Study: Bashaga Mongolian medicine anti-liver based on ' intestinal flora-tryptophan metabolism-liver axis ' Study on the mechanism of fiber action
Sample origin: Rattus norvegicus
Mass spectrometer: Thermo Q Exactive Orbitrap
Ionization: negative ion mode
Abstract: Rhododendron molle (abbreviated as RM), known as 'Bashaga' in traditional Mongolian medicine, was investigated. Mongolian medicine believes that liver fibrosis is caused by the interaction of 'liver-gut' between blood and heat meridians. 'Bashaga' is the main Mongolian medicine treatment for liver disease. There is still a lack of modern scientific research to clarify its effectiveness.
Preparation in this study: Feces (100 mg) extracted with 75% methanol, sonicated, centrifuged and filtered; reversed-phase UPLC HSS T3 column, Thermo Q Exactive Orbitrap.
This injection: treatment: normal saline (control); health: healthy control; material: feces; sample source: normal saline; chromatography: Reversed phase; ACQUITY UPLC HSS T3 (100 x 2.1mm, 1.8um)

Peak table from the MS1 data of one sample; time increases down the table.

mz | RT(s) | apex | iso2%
218.8245 | 566 | 3.5e4 | -
142.8749 | 566 | 3.5e4 | -
489.8241 | 566 | 3.4e4 | -
219.8624 | 566 | 3.3e4 | -
187.8499 | 566 | 2.9e4 | -
197.9017 | 566 | 2.7e4 | -
164.8966 | 566 | 2.3e4 | -
413.3063 | 568 | 3.6e5 | -
127.8691 | 568 | 1.8e5 | -
257.8191 | 568 | 1.1e5 | -
157.8620 | 568 | 1.1e5 | -
232.8585 | 568 | 1.0e5 | -
252.9162 | 568 | 5.2e4 | -
259.8160 | 568 | 4.7e4 | -
481.3539 | 568 | 3.8e4 | -
249.8489 | 568 | 3.7e4 | -
205.9228 | 568 | 2.9e4 | -
569.1818 | 568 | 2.9e4 | -
129.8661 | 568 | 2.3e4 | -
176.8586 | 568 | 2.1e4 | -
356.2807 | 570 | 5.0e5 | -
234.8195 | 570 | 1.5e5 | -
161.8489 | 570 | 7.4e4 | -
227.8942 | 570 | 5.0e4 | -
435.3118 | 570 | 4.7e4 | -
121.9034 | 570 | 4.1e4 | -
375.8315 | 570 | 3.7e4 | -
537.2451 | 570 | 3.6e4 | -
135.9012 | 570 | 3.4e4 | -
235.8198 | 570 | 3.3e4 | -
148.9381 | 570 | 2.8e4 | -
479.8687 | 570 | 2.2e4 | -
173.9254 | 573 | 3.6e5 | -
129.9352 | 573 | 2.4e5 | -
469.3685 | 573 | 1.7e5 | -
119.9064 | 573 | 1.1e5 | -
316.7785 | 573 | 6.5e4 | -
165.8936 | 573 | 6.2e4 | -
502.1370 | 573 | 3.9e4 | -
203.8441 | 573 | 2.8e4 | -
719.5099 | 575 | 4.3e5 | -
433.3324 | 575 | 1.9e5 | -
452.2784 | 575 | 1.7e5 | -
471.3477 | 575 | 1.1e5 | -
417.9165 | 575 | 3.5e4 | -
455.3169 | 577 | 3.0e5 | -
436.3515 | 577 | 2.4e5 | -
473.2888 | 577 | 2.1e5 | -
505.1537 | 577 | 1.8e5 | -
498.3442 | 577 | 1.1e5 | -
593.3689 | 577 | 9.3e4 | -
148.9178 | 577 | 8.0e4 | -
523.3082 | 577 | 7.4e4 | -
612.3149 | 577 | 5.4e4 | -
507.1510 | 577 | 5.2e4 | -
471.3258 | 577 | 4.3e4 | -
698.9099 | 577 | 4.3e4 | -
177.0914 | 577 | 3.3e4 | -
488.1638 | 579 | 3.8e5 | 37
471.3114 | 579 | 3.8e5 | -
436.1924 | 579 | 3.3e5 | -
498.1924 | 579 | 3.0e5 | -
518.1048 | 579 | 2.6e5 | -
118.9257 | 579 | 2.4e5 | -
430.1453 | 579 | 2.1e5 | -
553.1205 | 579 | 2.0e5 | -
482.1274 | 579 | 1.3e5 | -
476.1395 | 579 | 1.1e5 | -
420.1167 | 579 | 5.9e4 | -
152.8857 | 579 | 5.8e4 | -
515.1825 | 579 | 5.8e4 | -
120.8956 | 579 | 5.8e4 | -
106.0398 | 579 | 3.1e4 | -
136.0254 | 579 | 1.8e4 | -
367.9063 | 579 | 1.7e4 | -
270.7784 | 579 | 1.5e4 | -
180.9995 | 579 | 1.5e4 | -
564.3386 | 581 | 2.1e5 | -
394.8906 | 581 | 1.4e5 | -
297.9226 | 581 | 3.2e4 | -
715.5007 | 581 | 3.1e4 | -
527.3050 | 581 | 2.8e4 | -
337.8614 | 581 | 2.7e4 | -
111.0188 | 581 | 1.6e4 | -
521.2944 | 583 | 1.0e5 | -
194.9236 | 583 | 6.8e4 | -
415.2858 | 583 | 6.5e4 | -
211.9140 | 583 | 5.6e4 | -
457.3325 | 583 | 3.9e4 | -
227.9348 | 583 | 3.8e4 | -
635.4525 | 583 | 3.1e4 | -
580.2176 | 585 | 2.1e5 | -
482.3962 | 585 | 2.1e5 | -
512.3051 | 585 | 1.1e5 | -
393.1378 | 585 | 9.5e4 | -
356.0474 | 585 | 6.6e4 | -
653.5106 | 585 | 4.8e4 | -
195.1384 | 585 | 3.8e4 | -
146.9265 | 585 | 3.7e4 | -
251.0924 | 585 | 3.2e4 | -
465.2318 | 585 | 3.0e4 | -
179.8411 | 585 | 3.0e4 | -
527.3397 | 585 | 1.6e4 | -
245.9028 | 585 | 1.5e4 | -
462.1204 | 588 | 3.7e5 | -
339.2152 | 588 | 2.9e5 | -
438.0591 | 588 | 2.0e5 | -
607.4581 | 588 | 2.0e5 | -
461.3274 | 588 | 1.9e5 | -
440.0561 | 588 | 1.6e5 | -
459.3480 | 588 | 7.3e4 | -
776.5135 | 588 | 3.2e4 | -
353.9446 | 588 | 3.1e4 | -
676.4898 | 588 | 3.0e4 | -
229.8739 | 588 | 2.9e4 | -
496.2835 | 588 | 2.6e4 | -
507.2730 | 590 | 1.8e5 | -
192.9282 | 590 | 1.7e5 | -
639.4841 | 590 | 1.5e5 | -
691.5393 | 590 | 1.3e5 | -
326.9034 | 590 | 1.2e5 | -
609.4727 | 590 | 1.1e5 | -
563.2966 | 590 | 8.8e4 | -
353.2311 | 590 | 8.8e4 | -
275.9061 | 590 | 7.8e4 | -
535.3485 | 590 | 5.0e4 | -
479.8684 | 590 | 3.0e4 | -
536.4040 | 590 | 2.8e4 | -
518.1053 | 592 | 1.4e5 | -
580.2867 | 592 | 4.3e4 | -
277.9064 | 592 | 3.9e4 | -
587.4315 | 592 | 3.9e4 | -
145.0497 | 592 | 3.1e4 | -
185.9254 | 592 | 3.0e4 | -
178.8392 | 592 | 3.0e4 | -
473.3276 | 594 | 4.4e5 | -
603.4264 | 594 | 3.7e4 | -
165.9282 | 594 | 3.6e4 | -
380.8999 | 594 | 3.0e4 | -
489.3584 | 594 | 2.9e4 | -
661.5294 | 594 | 2.9e4 | -
226.8238 | 594 | 2.9e4 | -
464.8788 | 594 | 2.7e4 | -
505.3362 | 594 | 1.5e4 | -
346.1010 | 596 | 4.2e5 | -
326.2702 | 596 | 3.4e5 | -
412.1048 | 596 | 1.9e5 | -
146.9226 | 596 | 1.6e5 | -
461.3639 | 596 | 5.6e4 | -
234.1579 | 596 | 3.4e4 | -
159.8592 | 596 | 3.3e4 | -
252.9163 | 596 | 3.0e4 | -
365.2369 | 598 | 2.5e5 | -
348.0980 | 598 | 1.3e5 | -
473.3640 | 598 | 1.3e5 | -
494.8166 | 598 | 2.7e4 | -
764.9012 | 598 | 2.4e4 | -
155.8646 | 601 | 1.7e5 | -
479.2842 | 601 | 9.5e4 | -
327.2907 | 601 | 7.6e4 | -
370.2963 | 601 | 7.0e4 | -
236.8168 | 601 | 5.8e4 | -
174.8631 | 601 | 5.4e4 | -
241.7933 | 601 | 3.2e4 | -
138.0186 | 601 | 3.1e4 | -
154.8678 | 601 | 2.9e4 | -
286.8408 | 601 | 2.8e4 | -
610.4767 | 601 | 2.5e4 | -
118.9257 | 603 | 3.2e5 | -
163.8965 | 603 | 2.0e5 | -
499.3101 | 603 | 2.0e5 | -
411.8809 | 603 | 9.5e4 | -
519.2784 | 603 | 9.2e4 | -
358.8413 | 603 | 7.0e4 | -
413.8817 | 603 | 6.5e4 | -
363.9101 | 603 | 5.6e4 | -
377.2731 | 603 | 5.2e4 | -
492.1089 | 603 | 5.0e4 | -
428.8710 | 603 | 4.9e4 | -
174.9255 | 603 | 4.0e4 | -
130.0399 | 603 | 4.0e4 | -
219.9465 | 603 | 3.5e4 | -
330.8993 | 603 | 3.2e4 | -
176.8362 | 603 | 1.7e4 | -
481.2995 | 605 | 4.1e5 | -
571.2890 | 605 | 3.8e5 | 4
153.8676 | 605 | 2.7e5 | -
119.9064 | 605 | 1.2e5 | -
431.3165 | 605 | 1.2e5 | -
316.7786 | 605 | 1.1e5 | -
235.8435 | 605 | 7.5e4 | -
343.8936 | 605 | 7.0e4 | -
163.9127 | 605 | 6.6e4 | -
384.7663 | 605 | 6.3e4 | -
120.8955 | 605 | 6.1e4 | -
426.8285 | 605 | 5.8e4 | -
348.8125 | 605 | 4.3e4 | -
259.8162 | 605 | 3.9e4 | -
431.8973 | 605 | 3.7e4 | -
352.8279 | 605 | 3.5e4 | -
121.9034 | 605 | 3.4e4 | -
291.8757 | 605 | 3.2e4 | -
452.9230 | 605 | 2.0e4 | -
216.8466 | 605 | 1.9e4 | -
491.8242 | 605 | 1.8e4 | -
365.9104 | 605 | 1.8e4 | -
316.8747 | 605 | 1.6e4 | -
207.9307 | 605 | 1.5e4 | -
566.2020 | 607 | 3.0e5 | -
705.5306 | 607 | 2.5e5 | -
125.9277 | 607 | 1.1e5 | -
214.8588 | 607 | 1.1e5 | -
123.9008 | 607 | 7.0e4 | -
342.8726 | 607 | 6.2e4 | -
191.1071 | 607 | 5.2e4 | -
375.8314 | 607 | 5.1e4 | -
580.4942 | 607 | 4.0e4 | -
219.8719 | 607 | 3.8e4 | -
350.0466 | 607 | 2.2e4 | -
101.9401 | 607 | 2.1e4 | -
220.8727 | 607 | 2.1e4 | -
427.8503 | 607 | 2.0e4 | -
229.9352 | 607 | 1.6e4 | -
456.1612 | 609 | 3.6e5 | -
295.9225 | 609 | 1.1e5 | -
215.0014 | 609 | 9.0e4 | -
338.7608 | 609 | 7.2e4 | -
590.4507 | 609 | 6.0e4 | -
639.2757 | 609 | 4.7e4 | -
314.8787 | 609 | 3.8e4 | -
410.8608 | 609 | 3.3e4 | -
280.9752 | 609 | 3.1e4 | -
258.8447 | 609 | 2.1e4 | -
415.8772 | 609 | 1.9e4 | -
268.7791 | 609 | 1.6e4 | -
256.8462 | 611 | 4.2e5 | -
677.5236 | 611 | 1.5e5 | -
116.9239 | 611 | 1.2e5 | -
257.8563 | 611 | 7.3e4 | -
306.8230 | 611 | 5.9e4 | -
426.8012 | 611 | 4.8e4 | -
208.8244 | 611 | 4.4e4 | -
354.8289 | 611 | 4.2e4 | -
261.8510 | 611 | 3.5e4 | -
777.4477 | 611 | 1.7e4 | -
164.8968 | 611 | 1.7e4 | -
437.3272 | 614 | 3.9e5 | -
382.1454 | 614 | 3.0e5 | -
284.8412 | 614 | 2.5e5 | -
427.2983 | 614 | 2.4e5 | -
491.2471 | 614 | 2.0e5 | -
372.1165 | 614 | 1.7e5 | -
209.9184 | 614 | 1.4e5 | -
257.8464 | 614 | 1.1e5 | -
212.9103 | 614 | 9.3e4 | -
323.8132 | 614 | 9.1e4 | -
174.8863 | 614 | 8.8e4 | -
438.1195 | 614 | 7.8e4 | -
378.7534 | 614 | 5.6e4 | -
137.0094 | 614 | 3.9e4 | -
254.8518 | 614 | 3.7e4 | -
118.9256 | 616 | 4.3e5 | -
217.8534 | 616 | 2.4e5 | -
461.3636 | 616 | 1.2e5 | -
525.3247 | 616 | 6.4e4 | -
116.9331 | 616 | 5.4e4 | -
345.8938 | 616 | 4.4e4 | -
459.2965 | 616 | 4.2e4 | -
285.2434 | 618 | 2.3e5 | -
429.1946 | 618 | 1.8e5 | -
589.4472 | 618 | 1.4e5 | -
189.8503 | 618 | 6.6e4 | -
244.8485 | 618 | 2.7e4 | -
185.9146 | 618 | 2.6e4 | -
163.1109 | 620 | 3.7e5 | -
145.9301 | 620 | 8.9e4 | -
218.8524 | 620 | 8.0e4 | -
407.2568 | 620 | 6.4e4 | -
299.9189 | 620 | 6.2e4 | -
227.9061 | 620 | 3.0e4 | -
131.0703 | 620 | 2.6e4 | -
443.3165 | 620 | 2.5e4 | -
176.8833 | 620 | 2.2e4 | -
213.0150 | 620 | 2.2e4 | -
408.7908 | 620 | 2.1e4 | -
422.1323 | 622 | 3.2e5 | -
699.3199 | 622 | 1.3e5 | -
424.1273 | 622 | 9.9e4 | -
585.4154 | 622 | 8.4e4 | -
100.9246 | 622 | 5.6e4 | -
265.0565 | 622 | 5.5e4 | -
760.5185 | 622 | 4.5e4 | -
195.9052 | 622 | 3.0e4 | -
471.2632 | 624 | 4.1e5 | -
525.2887 | 624 | 3.3e5 | -
199.8504 | 624 | 2.2e5 | -
551.3048 | 624 | 2.1e5 | -
512.3131 | 624 | 1.8e5 | -
495.2798 | 624 | 1.6e5 | -
552.3070 | 624 | 1.4e5 | -
321.0437 | 624 | 1.1e5 | -
555.2763 | 624 | 9.7e4 | -
328.9038 | 624 | 9.3e4 | -
543.3360 | 624 | 8.0e4 | -
200.8507 | 624 | 7.9e4 | -
171.9460 | 624 | 7.0e4 | -
120.8955 | 624 | 6.6e4 | -
431.1930 | 624 | 6.1e4 | -
672.4508 | 624 | 5.5e4 | -
198.9333 | 624 | 3.7e4 | -
507.3147 | 626 | 2.4e5 | -
150.8885 | 626 | 1.9e5 | -
184.9151 | 626 | 1.7e5 | -
118.8984 | 626 | 1.4e5 | -
152.8855 | 626 | 7.0e4 | -
371.8612 | 626 | 6.1e4 | -
238.9314 | 626 | 5.5e4 | -
515.2836 | 626 | 4.9e4 | -
297.9652 | 626 | 2.2e4 | -
304.9373 | 626 | 1.8e4 | -
310.2389 | 628 | 3.1e5 | -
185.9679 | 628 | 7.5e4 | -
523.3096 | 628 | 5.2e4 | -
119.8987 | 628 | 4.1e4 | -
225.1491 | 628 | 4.0e4 | -
517.2628 | 631 | 1.9e5 | -
116.9306 | 631 | 1.5e5 | -
237.0612 | 631 | 1.1e5 | -
359.8630 | 631 | 8.6e4 | -
116.9616 | 631 | 6.6e4 | -
116.8937 | 631 | 6.3e4 | -
609.4736 | 631 | 3.2e4 | -
335.9155 | 631 | 2.9e4 | -
469.2571 | 633 | 4.7e5 | -
248.9602 | 633 | 3.9e5 | -
316.9477 | 633 | 3.7e5 | -
195.9969 | 633 | 3.5e5 | -
440.0747 | 633 | 3.3e5 | -
301.0331 | 633 | 3.1e5 | -
497.2946 | 633 | 2.9e5 | -
353.9543 | 633 | 2.8e5 | -
442.0716 | 633 | 2.8e5 | -
181.0709 | 633 | 2.8e5 | -
194.9051 | 633 | 2.8e5 | -
279.2329 | 633 | 2.5e5 | -
285.9669 | 633 | 2.5e5 | -
408.1611 | 633 | 2.5e5 | -
329.0280 | 633 | 2.4e5 | -
453.1950 | 633 | 2.4e5 | -
180.9721 | 633 | 2.2e5 | -
452.9229 | 633 | 2.2e5 | -
115.9152 | 633 | 2.1e5 | -
424.1564 | 633 | 2.1e5 | -
384.9355 | 633 | 2.1e5 | -
414.1269 | 633 | 2.0e5 | -
115.9160 | 633 | 2.0e5 | -
396.8907 | 633 | 2.0e5 | -
781.3046 | 633 | 2.0e5 | -
590.4915 | 633 | 2.0e5 | -
519.3666 | 633 | 1.9e5 | -
178.8424 | 633 | 1.8e5 | -
121.0283 | 633 | 1.7e5 | -
303.0301 | 633 | 1.5e5 | -
356.0468 | 633 | 1.4e5 | -
401.1313 | 633 | 1.3e5 | -
466.1669 | 633 | 1.3e5 | -
493.3513 | 633 | 1.3e5 | -
209.0661 | 633 | 1.2e5 | -
160.9345 | 633 | 1.2e5 | -
180.8393 | 633 | 1.0e5 | -
346.9969 | 633 | 1.0e5 | -
401.9256 | 633 | 9.2e4 | -
260.9163 | 633 | 8.9e4 | -
216.9442 | 633 | 8.9e4 | -
115.9139 | 633 | 8.7e4 | -
531.2772 | 633 | 4.2e4 | -
331.0250 | 633 | 4.1e4 | -
536.3567 | 633 | 4.0e4 | -
464.8783 | 633 | 3.9e4 | -
331.9727 | 633 | 3.8e4 | -
331.9229 | 633 | 3.5e4 | -
427.3701 | 633 | 3.4e4 | -
119.0237 | 633 | 3.3e4 | -
129.0060 | 633 | 3.1e4 | -
333.9383 | 635 | 1.7e5 | -
328.0521 | 635 | 1.4e5 | -
705.5301 | 635 | 8.7e4 | -
115.9521 | 635 | 7.6e4 | -
116.9604 | 635 | 7.0e4 | -
263.9850 | 635 | 6.7e4 | -
306.9191 | 635 | 3.8e4 | -
587.4307 | 635 | 2.6e4 | -
537.2450 | 635 | 2.5e4 | -
274.8854 | 637 | 7.7e4 | -
427.8505 | 637 | 6.3e4 | -
102.9555 | 637 | 5.7e4 | -
234.1578 | 637 | 2.2e4 | -
417.3376 | 639 | 1.9e5 | -
765.5672 | 639 | 1.8e5 | -
547.0708 | 639 | 1.3e5 | -
